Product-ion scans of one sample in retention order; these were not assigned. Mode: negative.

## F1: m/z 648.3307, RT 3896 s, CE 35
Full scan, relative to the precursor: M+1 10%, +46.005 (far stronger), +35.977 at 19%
m/z       Height %
235.0895  6
250.3136  4
253.2046  7
253.9192  5
288.1611  4
380.3559  5
397.2755  100
398.2442  74
415.2671  33
416.2943  38
562.2130  5
604.2551  4
616.3118  4
630.3709  5

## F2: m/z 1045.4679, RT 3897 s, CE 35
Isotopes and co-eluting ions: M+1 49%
m/z       Height %
612.4307  90
700.5253  48
767.5526  26
804.8827  41
841.0652  77
855.9104  71
875.6342  46
985.6626  82
993.7441  32
1000.6528 30
1001.3972 40
1026.1713 100

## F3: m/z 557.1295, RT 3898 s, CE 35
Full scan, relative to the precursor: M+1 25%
m/z       Height %
349.3456  2
471.2105  3
513.2208  100

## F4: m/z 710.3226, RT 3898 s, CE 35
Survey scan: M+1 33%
m/z       Height %
299.1538  74
364.3937  34
377.9055  36
407.1316  27
449.4736  32
531.1082  41
577.8886  50
605.1018  100
612.2659  24
620.3578  52
666.1074  59
667.9555  52
688.1749  38
692.2747  71

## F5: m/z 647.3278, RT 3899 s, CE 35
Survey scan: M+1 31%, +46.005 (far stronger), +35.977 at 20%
m/z       Height %
235.1519  7
245.2792  4
249.1752  3
253.2086  16
287.1400  3
288.2904  4
364.3192  4
379.2114  5
397.1768  100
398.2326  56
415.1809  70
416.1816  40
551.9870  5
630.2656  3

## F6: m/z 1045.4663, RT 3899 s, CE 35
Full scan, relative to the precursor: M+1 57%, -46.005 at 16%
m/z       Height %
465.0096  62
605.3026  10
647.5108  48
716.4474  11
756.1923  21
777.0725  85
803.6663  18
813.3164  35
818.4408  15
907.6071  42
1001.3417 47
1009.7266 18
1027.4697 100

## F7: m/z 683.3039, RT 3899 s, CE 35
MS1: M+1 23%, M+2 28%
m/z       Height %
249.2419  9
310.0652  5
395.2960  4
397.2782  100
415.1529  24
445.3752  5
447.1807  5
535.0854  7
587.0394  5
639.3628  7
647.2148  81
651.2190  5
655.5663  6
665.2267  14

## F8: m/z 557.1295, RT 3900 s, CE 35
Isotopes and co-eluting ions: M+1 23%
m/z       Height %
471.1315  4
513.2368  100
538.7524  2

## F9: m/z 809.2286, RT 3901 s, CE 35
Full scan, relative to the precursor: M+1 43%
m/z       Height %
441.3157  22
492.4993  28
531.1578  58
548.6602  36
618.2525  31
630.8641  89
646.4312  19
745.1483  26
749.9188  39
762.8235  30
765.0534  44
777.3241  70
786.0809  100
791.7916  33

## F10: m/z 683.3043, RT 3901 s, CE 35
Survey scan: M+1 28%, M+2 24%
m/z       Height %
249.1915  6
277.0844  5
305.3334  3
397.1871  100
415.3854  45
446.3901  3
459.3669  4
502.1688  4
563.5348  7
636.3134  4
639.1343  14
645.9048  6
647.2318  51
665.4548  3

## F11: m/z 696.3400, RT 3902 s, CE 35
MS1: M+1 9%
m/z       Height %
277.1343  17
437.0977  36
445.9752  35
464.1656  18
558.1194  25
600.7054  17
612.0314  97
634.3265  23
635.7838  18
650.0793  100
650.7029  62
653.4882  22
663.9394  17
678.2456  77

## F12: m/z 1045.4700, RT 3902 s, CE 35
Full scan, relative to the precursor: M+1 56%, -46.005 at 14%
m/z       Height %
700.0186  46
713.0114  22
758.6799  100
768.3625  16
894.6918  67
900.5391  14
940.0024  21
960.2678  12
1002.1389 32
1014.4934 17
1016.9725 12
1017.8711 24
1027.9084 21

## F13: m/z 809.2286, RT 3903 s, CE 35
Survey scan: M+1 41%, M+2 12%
m/z       Height %
479.3325  26
559.4036  33
563.3393  30
570.0803  26
613.1296  27
631.2261  31
699.8956  30
728.5555  100
736.7110  77
746.3646  47
764.5905  56
777.0472  71
791.0591  99
791.7104  43

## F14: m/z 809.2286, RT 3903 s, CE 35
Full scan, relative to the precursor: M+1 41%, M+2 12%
m/z       Height %
471.3661  49
551.5787  59
557.3878  67
624.6396  49
633.6945  38
654.1276  62
671.5848  47
690.6957  41
764.1392  48
765.8337  92
778.3121  38
781.1412  65
791.5530  100
792.3629  68

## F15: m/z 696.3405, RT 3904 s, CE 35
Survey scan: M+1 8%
m/z       Height %
210.9087  16
400.3536  33
465.2881  28
530.3361  38
576.3890  26
592.4279  23
600.0530  36
611.7233  17
650.2158  100
651.7464  21
652.4330  92
653.5061  23
677.8482  42
679.0608  26

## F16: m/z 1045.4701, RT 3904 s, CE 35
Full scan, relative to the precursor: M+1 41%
m/z       Height %
347.2838  19
563.2497  22
644.3850  38
684.3384  24
694.4084  36
729.5363  100
815.0319  64
979.9360  26
1036.5292 34

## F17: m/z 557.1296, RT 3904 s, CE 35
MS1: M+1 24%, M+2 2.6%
m/z       Height %
349.3635  3
412.0984  3
472.2166  2
497.6672  2
513.0944  11
514.3041  100
522.1356  3
527.2564  5
539.8067  5

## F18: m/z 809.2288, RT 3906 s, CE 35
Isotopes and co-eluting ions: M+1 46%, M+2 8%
m/z       Height %
483.3793  51
527.4585  41
588.3155  32
605.3118  24
614.1291  36
713.5131  77
718.4361  36
720.9489  64
724.3940  61
746.9294  100
751.2222  59
765.4141  63
777.5281  29
791.7913  90

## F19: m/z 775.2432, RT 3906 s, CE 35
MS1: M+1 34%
m/z       Height %
430.4539  12
634.4050  15
652.3729  12
676.8736  26
691.3015  28
693.1714  11
703.2415  13
704.9980  11
723.1896  9
728.5489  8
729.7100  100
753.2435  51
756.4305  9
757.2897  16

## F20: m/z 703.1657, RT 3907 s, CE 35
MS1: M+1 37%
m/z       Height %
545.2989  2
618.2944  7
660.0768  100
672.4852  3
686.4738  2

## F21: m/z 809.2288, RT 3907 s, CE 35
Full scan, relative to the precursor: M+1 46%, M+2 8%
m/z       Height %
269.2247  43
306.1940  32
619.5207  36
642.4570  38
675.1810  38
715.4659  70
749.3990  24
755.5845  42
766.8278  100
767.5820  49
774.4607  34
775.4410  50
783.4342  67
793.3484  49

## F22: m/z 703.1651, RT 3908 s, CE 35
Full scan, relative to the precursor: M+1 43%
m/z       Height %
617.2668  9
659.2206  100
685.5383  2

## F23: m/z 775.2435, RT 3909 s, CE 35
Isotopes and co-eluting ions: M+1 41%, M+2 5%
m/z       Height %
383.2365  11
515.3975  13
548.4831  23
591.2038  14
659.4994  22
666.8035  12
701.3847  13
721.7618  13
729.6696  23
731.3030  72
737.2839  17
738.5286  13
756.3135  41
757.4131  100

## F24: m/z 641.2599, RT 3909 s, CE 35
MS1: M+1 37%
m/z       Height %
565.3256  45
597.2640  2
609.2699  100

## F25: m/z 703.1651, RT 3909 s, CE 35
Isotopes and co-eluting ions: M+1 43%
m/z       Height %
618.0871  3
658.8454  6
660.2418  100

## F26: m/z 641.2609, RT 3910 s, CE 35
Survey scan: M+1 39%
m/z       Height %
565.3157  44
609.2747  100

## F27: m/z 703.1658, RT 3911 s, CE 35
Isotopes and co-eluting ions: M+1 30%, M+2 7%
m/z       Height %
617.2612  7
659.1730  100

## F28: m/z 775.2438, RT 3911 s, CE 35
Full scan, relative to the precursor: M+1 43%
m/z       Height %
340.3480  17
563.3912  11
581.2205  10
684.5225  14
690.5886  17
715.1119  12
716.2325  23
729.6456  80
730.8591  100
732.2451  62
743.4926  19
744.5197  32
758.4571  12
766.6274  17

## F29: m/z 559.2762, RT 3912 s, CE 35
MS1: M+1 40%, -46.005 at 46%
m/z       Height %
279.2124  2
293.1246  3
311.1364  2
405.3309  4
447.1413  3
451.3850  5
483.2911  6
512.1710  2
513.2396  77
515.1866  100
520.2258  10
539.8718  2
540.9918  9
541.6902  4

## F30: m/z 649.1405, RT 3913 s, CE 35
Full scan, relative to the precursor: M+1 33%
m/z       Height %
249.3064  3
397.2315  43
398.1685  47
399.4034  5
415.2985  29
416.2566  18
417.2557  3
468.4600  3
477.3093  4
510.4693  3
544.8938  3
602.9673  3
605.3011  100
631.3543  5

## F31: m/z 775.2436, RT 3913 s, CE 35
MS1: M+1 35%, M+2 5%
m/z       Height %
445.3693  10
479.7297  13
484.5200  9
487.1280  9
547.2796  9
560.4617  12
678.3012  10
683.1613  10
686.1379  13
729.7150  100
730.7336  27
744.2150  16
754.6910  20
759.0781  28

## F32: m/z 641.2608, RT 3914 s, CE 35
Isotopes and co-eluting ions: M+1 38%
m/z       Height %
565.4168  14
566.4178  45
609.3878  51
610.3178  100

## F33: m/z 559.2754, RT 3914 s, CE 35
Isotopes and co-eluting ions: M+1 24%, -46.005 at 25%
m/z       Height %
269.2079  2
301.1017  3
352.3945  2
365.1344  3
407.1127  5
413.1633  2
491.0992  4
513.3235  100
514.1974  5
515.3121  18
524.2365  4
527.2775  2
541.1058  8
542.6778  2

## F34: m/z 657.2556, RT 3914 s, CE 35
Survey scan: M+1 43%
m/z       Height %
257.1016  25
301.1373  100
355.2355  29
477.4408  2
581.3387  8
610.5935  2
613.3004  26
625.3659  34
638.6030  3
639.2496  11

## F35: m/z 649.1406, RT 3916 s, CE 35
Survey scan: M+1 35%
m/z       Height %
397.2239  15
397.8834  6
399.2022  4
415.2290  4
416.2775  11
487.6713  2
562.2136  2
575.6746  2
598.5350  3
605.2645  100
631.3786  9

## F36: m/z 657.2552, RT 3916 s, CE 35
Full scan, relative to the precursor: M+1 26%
m/z       Height %
242.1138  3
257.2078  38
283.1334  2
301.1248  100
355.2557  40
581.4266  12
583.1839  2
594.9486  3
597.7186  3
610.8548  3
613.3625  21
625.3118  52
638.6733  3
639.3691  6

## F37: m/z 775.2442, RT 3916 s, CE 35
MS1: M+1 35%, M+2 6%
m/z       Height %
248.9582  28
257.2597  56
401.3764  29
446.1143  31
582.9683  33
615.7525  45
641.7748  41
673.8651  29
714.7381  47
717.3779  36
730.7032  56
733.2620  87
739.4063  66
759.7028  100

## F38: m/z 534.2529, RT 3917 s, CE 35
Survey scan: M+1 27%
m/z       Height %
447.3245  4
456.4247  100
490.4151  8
500.4301  45

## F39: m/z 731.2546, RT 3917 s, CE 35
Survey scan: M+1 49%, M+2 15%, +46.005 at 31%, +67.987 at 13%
m/z       Height %
587.2565  100
605.3306  6

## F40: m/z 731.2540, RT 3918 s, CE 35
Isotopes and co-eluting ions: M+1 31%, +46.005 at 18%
m/z       Height %
587.2244  100
605.3016  5

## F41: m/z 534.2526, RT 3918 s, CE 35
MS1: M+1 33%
m/z       Height %
447.3556  5
456.4558  100
490.3702  7
498.3216  2
500.3343  42

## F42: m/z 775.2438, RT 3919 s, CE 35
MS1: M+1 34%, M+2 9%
m/z       Height %
386.3428  36
591.4889  42
627.6940  26
656.4064  40
659.0816  46
669.2250  22
705.2739  31
715.4617  34
730.9154  21
731.6473  33
732.9836  100
740.4552  38
758.3974  63
759.4114  95

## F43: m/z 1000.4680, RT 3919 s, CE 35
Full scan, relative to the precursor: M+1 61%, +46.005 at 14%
m/z       Height %
306.1056  100
313.9964  4
543.5464  4
672.5881  2
705.2120  4
734.2605  2
739.3777  37
872.2815  3
876.4393  6
891.0598  5
898.6649  11
915.9834  10
922.6550  3
982.1165  31

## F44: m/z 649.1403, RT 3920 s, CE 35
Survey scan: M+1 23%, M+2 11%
m/z       Height %
191.0847  4
245.2974  5
341.3575  3
397.3146  4
398.1921  10
505.3962  5
566.0172  11
599.1512  4
604.5493  16
605.3750  25
606.3876  100
623.0861  3
631.3049  5
632.3201  9

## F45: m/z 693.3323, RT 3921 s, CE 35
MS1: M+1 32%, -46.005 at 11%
m/z       Height %
397.3317  12
519.4312  5
527.6204  4
536.1864  4
538.4402  6
558.2989  4
574.2702  6
599.6531  5
647.1723  100
647.7908  11
648.4815  8
649.3439  8
663.4108  8
675.5209  11

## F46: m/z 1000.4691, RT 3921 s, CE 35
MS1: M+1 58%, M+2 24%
m/z       Height %
306.2248  100
328.1486  8
577.4745  18
643.4302  20
740.3346  17
808.3264  7
820.1592  15
856.3955  14
861.4939  7
899.4205  10
944.8391  7
956.5898  17
968.0646  7
982.1729  22

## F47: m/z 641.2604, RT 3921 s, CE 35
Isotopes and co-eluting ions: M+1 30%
m/z       Height %
565.4146  4
566.3484  23
567.4216  33
599.1600  2
609.6241  6
610.3156  42
611.2933  100
625.1516  4

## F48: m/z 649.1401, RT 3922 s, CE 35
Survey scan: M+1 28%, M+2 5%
m/z       Height %
319.3678  3
320.0055  10
476.2994  8
513.1724  5
526.4507  4
560.9684  6
573.6500  4
604.1092  16
605.2859  30
606.3515  100
613.2891  4
619.3832  7
622.5964  4
641.0904  5

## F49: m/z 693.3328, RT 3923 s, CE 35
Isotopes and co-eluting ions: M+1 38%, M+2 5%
m/z       Height %
281.0148  5
465.4202  10
497.2670  7
510.8975  6
601.5282  10
619.2092  8
625.7800  13
633.4766  6
647.3439  100
649.3521  14
660.8923  13
661.5451  8
675.1857  13
684.6165  6

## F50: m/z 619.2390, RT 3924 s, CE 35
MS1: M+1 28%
m/z       Height %
289.0681  32
293.1546  40
395.4602  23
409.1513  38
501.1381  44
523.4171  32
535.3391  21
546.6684  34
572.8821  100
574.0488  65
575.0740  44
591.4346  31
592.7763  20
600.1809  52

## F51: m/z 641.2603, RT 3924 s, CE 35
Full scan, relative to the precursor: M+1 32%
m/z       Height %
565.6498  6
566.3442  8
567.3082  38
597.4890  2
599.3810  4
610.2742  15
611.3873  100
620.6912  2
625.0614  2

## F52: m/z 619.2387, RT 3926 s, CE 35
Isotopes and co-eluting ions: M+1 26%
m/z       Height %
343.0594  100
437.3841  32
454.0417  39
457.2402  46
468.0186  54
473.2094  76
489.5067  38
514.6010  46
523.3279  50
565.4344  43
575.2910  63
582.1938  37
600.7355  35
601.4056  66

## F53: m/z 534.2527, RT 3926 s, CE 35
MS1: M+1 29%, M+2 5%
m/z       Height %
331.3484  16
448.4809  3
456.3124  6
457.4331  100
491.4571  6
500.2117  4
501.4777  42
516.9550  2

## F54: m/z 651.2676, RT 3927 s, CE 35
m/z       Height %
241.1943  3
287.2603  16
289.0745  3
301.2560  7
319.1964  100
331.1320  6
401.2775  4
541.5701  3
567.1501  4
591.3442  10
604.9901  8
607.2381  49
621.3396  4
633.2337  11

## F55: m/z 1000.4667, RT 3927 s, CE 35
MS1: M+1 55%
m/z       Height %
306.0738  100
306.9835  20
649.4193  10
723.3828  9
823.6674  4
875.6052  17
923.5704  5
941.5868  16
954.4167  22
955.3282  5
970.0051  11
972.2261  4
982.2957  6
983.0979  24

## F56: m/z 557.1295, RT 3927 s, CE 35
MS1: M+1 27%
m/z       Height %
343.0356  2
400.4876  5
411.4264  4
454.3704  3
466.1163  2
471.9857  5
479.5521  3
514.1580  100
522.3935  3
523.1346  4
524.1331  2
526.3768  2

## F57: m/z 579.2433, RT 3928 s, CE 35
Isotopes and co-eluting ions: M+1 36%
m/z       Height %
172.8107  5
225.1826  5
253.2116  14
271.2972  10
320.1267  5
447.3711  28
449.1879  32
483.5125  8
493.5646  7
499.1922  5
517.4659  5
535.4150  100
561.4669  12
565.4317  6

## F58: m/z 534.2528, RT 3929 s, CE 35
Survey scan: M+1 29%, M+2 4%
m/z       Height %
331.3507  24
373.4277  2
456.3467  8
457.4554  100
491.1838  11
501.2465  57

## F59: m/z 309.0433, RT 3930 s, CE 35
m/z       Height %
229.0785  100
251.2339  2
291.3495  14

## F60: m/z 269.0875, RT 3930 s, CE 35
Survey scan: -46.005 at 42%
m/z       Height %
148.8467  5
150.9644  6
163.1013  3
184.9568  2
200.9952  4
223.0737  100
223.9561  3
225.1727  16
226.0290  4
227.2153  3
251.1419  16

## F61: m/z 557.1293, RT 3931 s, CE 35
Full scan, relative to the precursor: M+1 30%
m/z       Height %
471.0557  2
478.2881  5
513.1856  100
539.3512  3

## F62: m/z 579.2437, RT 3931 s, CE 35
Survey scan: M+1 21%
m/z       Height %
224.8492  5
253.0517  13
305.1275  13
459.3203  8
491.4816  6
493.2166  11
510.4351  6
518.1771  9
521.5606  5
533.1263  12
535.4013  100
546.2891  5
560.9957  6
561.7645  10

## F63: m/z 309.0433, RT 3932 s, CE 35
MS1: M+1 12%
m/z       Height %
229.0906  100
291.3004  8

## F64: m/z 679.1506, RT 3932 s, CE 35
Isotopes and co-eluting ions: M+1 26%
m/z       Height %
306.0318  2
389.4147  3
506.0206  2
559.1287  2
635.2695  100
647.3110  19
660.9618  3
661.7794  2

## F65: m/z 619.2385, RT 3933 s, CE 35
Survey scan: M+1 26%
m/z       Height %
225.8439  29
336.3635  63
392.1746  33
394.1954  38
403.1520  32
411.1647  32
459.2130  47
465.3635  36
476.2393  46
547.5970  38
557.2953  21
574.1100  60
584.5831  22
601.0751  100

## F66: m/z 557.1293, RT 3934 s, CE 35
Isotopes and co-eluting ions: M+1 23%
m/z       Height %
349.1494  3
471.3672  3
478.4293  6
479.4269  5
513.2034  100
539.1790  3

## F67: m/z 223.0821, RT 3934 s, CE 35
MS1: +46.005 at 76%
m/z       Height %
163.0667  100
176.9887  4
179.1332  8
192.9514  2
194.9535  2
205.1979  3

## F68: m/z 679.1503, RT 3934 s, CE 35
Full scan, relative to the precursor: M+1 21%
m/z       Height %
497.7734  2
598.4504  3
603.1906  3
633.3642  7
635.2083  100
646.3512  2
647.4012  5
661.3229  5

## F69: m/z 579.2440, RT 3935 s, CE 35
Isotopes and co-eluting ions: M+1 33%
m/z       Height %
224.9458  4
284.9914  4
408.6896  3
460.2526  7
481.0184  3
495.9134  2
520.3914  100
534.3877  7
536.4040  24
542.5161  12
562.3342  6
563.4075  4

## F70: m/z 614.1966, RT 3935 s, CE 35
m/z       Height %
338.9863  8
428.3682  55
429.3520  21
456.3494  21
481.2509  12
482.9705  5
541.2482  23
542.0748  14
551.5312  8
569.2723  9
570.2692  30
578.4153  8
595.2801  100
596.3512  41

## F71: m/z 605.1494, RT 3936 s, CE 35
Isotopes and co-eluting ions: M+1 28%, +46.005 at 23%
m/z       Height %
269.1665  100
311.0308  4
443.3167  7
455.2324  3
473.3401  43
545.2936  31
563.3404  66
587.1807  2

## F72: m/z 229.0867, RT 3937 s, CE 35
m/z       Height %
167.1024  2
173.9730  100
211.2113  4
214.1053  3

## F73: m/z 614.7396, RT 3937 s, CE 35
m/z       Height %
307.1363  31
349.2691  21
425.2249  19
427.2256  27
429.2034  25
469.3600  100
471.2486  92
509.2925  18
513.3373  37
553.3326  20
569.7664  23
571.3171  26
596.2855  63
597.6407  28

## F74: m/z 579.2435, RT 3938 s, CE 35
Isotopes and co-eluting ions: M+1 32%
m/z       Height %
418.1374  2
437.9071  3
520.3958  100
534.1511  3
536.4164  15
561.3434  5
562.4160  4

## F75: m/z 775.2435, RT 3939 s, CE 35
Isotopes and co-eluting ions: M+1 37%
m/z       Height %
325.2933  33
450.0690  27
527.1675  52
599.2310  36
679.2188  24
691.2264  35
698.7049  25
715.5549  34
729.5410  100
730.3073  57
731.0827  51
733.1775  29
758.8484  22
761.2033  52

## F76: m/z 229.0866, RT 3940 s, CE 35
m/z       Height %
174.0560  100
211.1236  5
214.1989  3

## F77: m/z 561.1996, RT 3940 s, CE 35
m/z       Height %
362.8680  17
400.3749  19
401.4540  15
411.3666  17
463.4741  28
503.1835  34
515.3502  72
516.5693  25
517.3457  18
526.2263  46
529.4823  23
542.8780  20
543.6309  100
547.2328  34

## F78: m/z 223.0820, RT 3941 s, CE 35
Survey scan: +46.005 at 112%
m/z       Height %
163.0673  100
177.0943  4
179.0864  5
205.1786  3

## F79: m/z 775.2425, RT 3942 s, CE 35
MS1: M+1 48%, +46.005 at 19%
m/z       Height %
343.3076  16
589.6855  33
598.9893  40
621.3431  47
630.6446  20
631.3328  32
642.7134  20
715.5125  17
729.1260  17
729.8124  100
730.6508  45
731.5436  40
756.4161  39
757.6766  42

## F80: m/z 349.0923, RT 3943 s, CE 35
m/z       Height %
201.0478  100
203.2377  2
271.0808  3
285.0779  3
287.2714  4
304.2821  3
305.1638  4
314.1269  2
331.3651  14
332.8314  2

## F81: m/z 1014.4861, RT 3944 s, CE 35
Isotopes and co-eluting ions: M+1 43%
m/z       Height %
301.9080  6
306.0310  100
605.6429  17
657.1594  9
884.9796  6
951.7571  9
952.7100  11
969.6559  8
970.6403  27
992.4718  20
993.2777  24
995.2990  27
996.4899  49
997.8010  9

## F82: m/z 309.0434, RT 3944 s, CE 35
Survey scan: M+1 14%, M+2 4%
m/z       Height %
229.0986  46
230.0788  100
291.2493  16
292.2150  4

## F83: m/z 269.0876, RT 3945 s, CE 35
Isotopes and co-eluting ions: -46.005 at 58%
m/z       Height %
148.9198  7
181.1595  6
201.0240  4
223.0623  100
224.1219  2
225.1669  20
226.0719  3
227.0708  2
241.1135  2
251.1695  21
252.0455  3

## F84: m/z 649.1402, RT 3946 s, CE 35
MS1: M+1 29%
m/z       Height %
587.3547  3
605.2955  100
630.5761  3
631.3327  5

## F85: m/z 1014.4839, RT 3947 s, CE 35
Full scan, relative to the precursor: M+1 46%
m/z       Height %
306.0964  100
635.3500  14
686.4121  11
729.9156  11
821.7935  14
878.3268  16
880.6436  12
910.9692  13
951.1848  9
968.1179  8
969.9248  19
973.6772  8
976.4269  28
996.8624  39

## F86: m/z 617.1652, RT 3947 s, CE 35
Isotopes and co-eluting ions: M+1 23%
m/z       Height %
299.0602  4
323.0072  6
325.0933  4
409.2513  98
427.3051  9
428.3475  4
435.4353  5
453.2838  55
469.3579  8
470.8950  27
554.2925  4
559.0335  4
573.2141  100
599.1071  20

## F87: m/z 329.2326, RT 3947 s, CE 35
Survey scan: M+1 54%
m/z       Height %
169.1429  16
170.9077  5
181.1275  17
193.0845  11
197.2436  11
199.1125  30
211.1090  45
227.2373  7
229.1587  13
275.2771  12
285.2391  8
293.2799  32
309.1246  5
311.2745  100

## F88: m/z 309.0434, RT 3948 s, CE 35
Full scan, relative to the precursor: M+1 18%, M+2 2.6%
m/z       Height %
171.1422  5
229.1152  90
230.0840  100
239.2650  4
273.2121  4
291.2833  22
292.3574  5

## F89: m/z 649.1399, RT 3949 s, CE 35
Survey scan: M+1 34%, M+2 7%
m/z       Height %
605.2020  100
617.3170  3
630.5517  3

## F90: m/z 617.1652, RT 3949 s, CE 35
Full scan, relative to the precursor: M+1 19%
m/z       Height %
299.2201  6
307.0131  4
309.3354  4
391.1944  3
409.2615  100
453.2235  37
469.2043  4
470.3539  7
471.3212  14
472.2183  4
570.6295  5
571.4984  5
573.1926  78
599.2941  19

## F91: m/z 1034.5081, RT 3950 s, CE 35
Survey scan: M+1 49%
m/z       Height %
306.0759  63
356.1603  24
373.9865  11
606.4221  18
641.3895  13
703.7910  18
790.4623  19
845.7040  41
858.8098  24
905.1256  17
954.6743  28
972.4828  100
998.7045  50
1016.6031 96

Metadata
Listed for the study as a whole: Petroselinum crispum, blank sample
Instrument: LTQ-FT (Thermo Fisher Scientific)
This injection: treatment: cultivation shelf grown; organism: Petroselinum crispum; cultivar: Paramount
Study: LC-MS analysis of parsley
Accession: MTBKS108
